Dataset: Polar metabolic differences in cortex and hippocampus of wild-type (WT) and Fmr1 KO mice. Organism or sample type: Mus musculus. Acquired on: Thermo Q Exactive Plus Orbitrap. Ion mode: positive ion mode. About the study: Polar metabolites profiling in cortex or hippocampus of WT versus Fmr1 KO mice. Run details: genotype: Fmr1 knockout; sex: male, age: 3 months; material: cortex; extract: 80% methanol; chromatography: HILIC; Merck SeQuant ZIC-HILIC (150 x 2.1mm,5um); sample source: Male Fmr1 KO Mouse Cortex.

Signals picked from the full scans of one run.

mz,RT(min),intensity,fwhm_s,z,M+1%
214.216,0.42,2.7e4,23,-,-
120.066,0.44,3.0e4,37,-,-
108.056,0.44,2.5e4,18,-,-
192.102,0.44,2.3e4,23,-,-
222.116,0.49,3.3e4,18,-,-
185.082,0.49,3.2e4,12,-,-
163.098,0.49,2.1e4,12,-,-
134.117,0.49,2.0e4,6,-,-
200.128,0.51,2.2e4,15,-,-
213.123,0.54,2.6e4,29,-,-
174.112,0.54,2.6e4,18,-,-
139.112,0.54,2.3e4,7,-,-
92.037,0.61,4.2e5,13,-,-
168.069,0.61,2.9e5,6,-,-
118.123,0.61,1.8e5,6,-,-
206.025,0.61,8.1e4,9,-,-
158.117,0.61,3.5e4,47,-,-
153.091,0.61,3.3e4,54,-,-
120.091,0.61,2.3e4,10,-,-
128.143,0.63,1.0e5,6,-,-
95.050,0.63,3.6e4,57,-,-
165.139,0.63,3.2e4,28,-,-
141.066,0.63,2.9e4,16,-,-
143.040,0.63,2.7e4,28,-,-
124.112,0.63,2.7e4,7,-,-
167.107,0.63,2.4e4,13,-,-
154.097,0.63,2.2e4,9,-,-
281.247,0.66,3.1e4,22,-,-
161.132,0.66,3.0e4,19,-,-
212.087,0.68,4.2e4,25,-,-
332.185,0.71,3.5e4,26,-,-
134.118,0.73,2.6e4,38,-,-
183.070,0.73,2.0e4,6,-,-
119.049,0.76,2.3e4,15,-,-
172.112,0.78,5.8e5,16,1,10
86.060,0.78,5.3e5,56,-,-
183.186,0.78,5.0e5,9,-,-
435.167,0.78,5.0e5,6,1,23
168.069,0.78,4.7e5,6,-,-
156.158,0.78,4.5e5,6,-,-
243.185,0.78,4.3e5,6,1,18
92.037,0.78,4.3e5,19,-,-
409.271,0.78,4.1e5,6,1,24
131.162,0.78,4.1e5,15,-,-
278.038,0.78,3.7e5,9,-,-
139.123,0.78,3.2e5,6,-,-
156.042,0.78,2.7e5,7,-,-
290.074,0.78,2.4e5,9,-,-
423.130,0.78,2.3e5,10,-,-
133.076,0.78,2.3e5,6,-,-
131.064,0.78,2.2e5,10,-,-
200.143,0.78,2.1e5,16,-,-
198.128,0.78,1.9e5,15,-,-
198.079,0.78,1.8e5,10,-,-
112.051,0.78,1.8e5,9,-,-
229.170,0.78,1.8e5,6,-,-
393.297,0.78,1.6e5,7,-,-
129.048,0.78,1.6e5,6,-,-
191.085,0.78,1.6e5,10,-,-
85.077,0.78,1.6e5,19,-,-
280.036,0.78,1.6e5,9,-,-
274.097,0.78,1.5e5,9,-,-
150.077,0.78,1.4e5,6,-,-
250.093,0.78,1.4e5,13,-,-
183.095,0.78,1.4e5,10,-,-
213.138,0.78,1.3e5,6,-,-
153.139,0.78,1.3e5,9,-,-
236.027,0.78,1.3e5,9,-,-
159.075,0.78,1.3e5,9,-,-
127.123,0.78,1.2e5,9,-,-
352.182,0.78,1.2e5,10,-,-
141.139,0.78,1.2e5,16,-,-
425.128,0.78,1.2e5,10,-,-
369.083,0.78,1.2e5,10,-,-
463.198,0.78,1.2e5,16,-,-
381.120,0.78,1.1e5,6,-,-
209.107,0.78,1.1e5,12,-,-
121.966,0.78,9.7e4,13,-,-
149.074,0.78,8.5e4,6,-,-
245.165,0.78,8.4e4,6,-,-
256.169,0.78,8.2e4,9,-,-
238.026,0.78,7.6e4,7,-,-
146.009,0.78,7.0e4,15,-,-
266.284,0.78,6.6e4,15,-,-
160.901,0.78,6.2e4,41,-,-
171.143,0.78,6.1e4,9,-,-
174.091,0.78,5.9e4,16,-,-
239.248,0.78,5.9e4,16,-,-
197.165,0.78,5.8e4,32,-,-
371.081,0.78,5.7e4,12,-,-
211.126,0.78,5.3e4,18,-,-
163.086,0.78,5.1e4,16,-,-
231.149,0.78,4.6e4,31,-,-
122.097,0.78,4.6e4,35,-,-
201.204,0.78,4.4e4,37,-,-
195.088,0.78,4.3e4,42,-,-
165.048,0.78,4.3e4,12,-,-
98.097,0.78,4.0e4,22,-,-
225.123,0.78,3.8e4,41,-,-
251.054,0.78,3.6e4,39,-,-
79.042,0.78,3.6e4,42,-,-
182.118,0.78,3.5e4,38,-,-
144.066,0.78,3.3e4,56,-,-
176.143,0.78,3.3e4,12,-,-
181.060,0.78,3.3e4,22,-,-
152.118,0.78,2.6e4,7,-,-
82.066,0.78,2.6e4,9,-,-
226.216,0.80,2.9e4,25,-,-
142.159,0.80,2.4e4,16,-,-
155.081,0.80,2.1e4,13,-,-
196.133,0.80,2.0e4,13,-,-
226.913,0.83,3.3e5,12,-,-
224.914,0.83,3.3e5,7,-,-
105.954,0.83,3.1e5,10,-,-
382.041,0.83,1.1e5,12,-,-
212.105,0.83,5.1e4,13,-,-
123.964,0.83,4.7e4,10,-,-
212.128,0.83,3.5e4,18,-,-
181.122,0.83,2.8e4,25,-,-
148.112,0.83,2.8e4,12,-,-
223.169,0.83,2.5e4,18,-,-
160.097,0.85,3.3e4,32,-,-
209.154,0.85,3.0e4,37,-,-
88.022,0.88,3.8e5,56,-,-
160.116,0.88,3.4e4,29,-,-
127.075,0.88,2.0e4,22,-,-
246.133,0.90,2.4e4,41,-,-
158.082,0.95,6.8e4,26,-,-
130.164,0.95,4.7e4,10,-,-
217.107,0.95,4.3e4,28,-,-
214.216,0.95,3.5e4,18,-,-
260.193,0.95,3.5e4,48,-,-
151.075,0.95,3.4e4,48,-,-
106.087,0.95,3.1e4,58,-,-
173.081,0.95,3.0e4,18,-,-
170.081,0.95,2.7e4,20,-,-
204.123,0.95,2.2e4,6,-,-
391.284,1.00,3.0e4,29,-,-
167.107,1.00,2.9e4,23,-,-
226.107,1.00,2.3e4,18,-,-
174.112,1.00,2.1e4,13,-,-
219.185,1.02,3.7e4,72,-,-
138.066,1.02,3.5e4,22,-,-
121.065,1.02,2.8e4,26,-,-
138.103,1.02,2.7e4,19,-,-
342.202,1.02,2.5e4,7,-,-
301.141,1.02,2.1e4,18,-,-
281.247,1.05,3.6e4,32,-,-
82.066,1.05,3.2e4,16,-,-
93.041,1.05,3.2e4,39,-,-
366.210,1.05,2.4e4,15,-,-
130.164,1.07,4.5e4,13,-,-
222.112,1.07,4.2e4,66,-,-
171.157,1.10,3.8e4,13,-,-
610.183,1.10,3.2e4,56,-,-
203.223,1.10,2.5e4,13,-,-
240.170,1.10,2.1e4,13,-,-
105.954,1.12,3.1e5,7,-,-
224.914,1.12,2.4e5,6,-,-
226.912,1.12,2.0e5,6,-,-
274.097,1.12,1.2e5,7,-,-
206.154,1.12,5.8e4,22,-,-
258.242,1.12,3.3e4,22,-,-
161.107,1.12,3.0e4,12,-,-
154.065,1.12,3.0e4,13,-,-
267.195,1.12,2.9e4,9,-,-
140.107,1.12,2.8e4,28,-,-
209.190,1.12,2.6e4,18,-,-
291.253,1.12,2.5e4,18,-,-
198.149,1.12,2.1e4,18,-,-
171.142,1.15,3.7e4,20,-,-
177.127,1.15,3.7e4,53,-,-
128.082,1.15,3.3e4,25,-,-
290.269,1.15,3.1e4,22,-,-
268.104,1.15,2.5e4,12,-,-
131.064,1.17,2.0e5,12,-,-
411.094,1.17,1.4e5,9,-,-
425.128,1.17,1.0e5,7,-,-
413.091,1.17,6.9e4,9,-,-
371.081,1.17,5.0e4,7,-,-
201.138,1.17,4.7e4,31,-,-
97.065,1.17,4.2e4,47,-,-
98.097,1.17,3.8e4,15,-,-
238.026,1.17,3.6e4,16,-,-
263.081,1.17,3.5e4,48,-,-
176.093,1.17,3.3e4,26,-,-
134.096,1.17,3.0e4,18,-,-
201.112,1.17,2.9e4,31,-,-
252.048,1.17,2.8e4,19,-,-
195.138,1.17,2.4e4,13,-,-
180.113,1.17,2.3e4,12,-,-
87.056,1.17,2.3e4,15,-,-
235.169,1.17,2.0e4,10,-,-
130.164,1.19,5.8e4,13,-,-
212.105,1.19,5.0e4,19,-,-
164.107,1.19,3.6e4,18,-,-
185.082,1.19,3.4e4,34,-,-
73.077,1.22,1.1e5,16,-,-
123.040,1.22,3.2e4,53,-,-
125.096,1.22,2.9e4,29,-,-
